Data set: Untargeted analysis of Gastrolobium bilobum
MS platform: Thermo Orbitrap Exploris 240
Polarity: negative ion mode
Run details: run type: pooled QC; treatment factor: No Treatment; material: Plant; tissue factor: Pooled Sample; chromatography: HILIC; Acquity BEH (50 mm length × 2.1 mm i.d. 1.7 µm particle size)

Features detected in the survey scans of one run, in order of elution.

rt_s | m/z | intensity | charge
89 | 284.0624 | 1.5e5 | -
89 | 257.0434 | 1.4e5 | -
89 | 189.0340 | 8.3e4 | -
89 | 370.0992 | 6.6e4 | -
89 | 390.1076 | 5.9e4 | -
89 | 353.1089 | 4.3e4 | -
89 | 355.1245 | 3.5e4 | -
89 | 449.2027 | 1.4e5 | -
89 | 401.1090 | 1.4e5 | 1
89 | 373.1165 | 5.9e4 | -
89 | 192.0336 | 5.7e4 | -
89 | 259.0404 | 4.5e4 | -
89 | 411.2025 | 3.3e4 | -
89 | 176.0645 | 3.3e4 | -
89 | 577.1350 | 2.9e4 | -
89 | 166.0510 | 3.4e5 | -
89 | 376.0887 | 2.0e5 | 1
89 | 421.1364 | 1.2e5 | -
89 | 418.0992 | 9.5e4 | -
89 | 391.0802 | 6.8e4 | -
89 | 375.1307 | 3.6e4 | -
89 | 411.1076 | 3.4e4 | -
89 | 407.1097 | 1.4e5 | -
89 | 281.0450 | 9.6e4 | -
89 | 183.0133 | 3.9e4 | -
89 | 236.8304 | 3.2e4 | -
90 | 461.1663 | 5.4e4 | -
90 | 357.1556 | 3.6e4 | -
90 | 122.0612 | 3.3e4 | -
90 | 129.0193 | 5.0e5 | -
90 | 370.1146 | 3.2e4 | -
90 | 629.1276 | 1.6e5 | 1
90 | 656.1469 | 1.1e5 | -
90 | 459.2233 | 6.2e4 | -
90 | 65.9063 | 3.6e4 | -
90 | 72.9931 | 2.9e4 | -
90 | 147.0663 | 3.8e5 | -
90 | 188.0353 | 2.8e5 | -
90 | 413.2180 | 1.8e5 | -
90 | 326.0811 | 6.9e4 | -
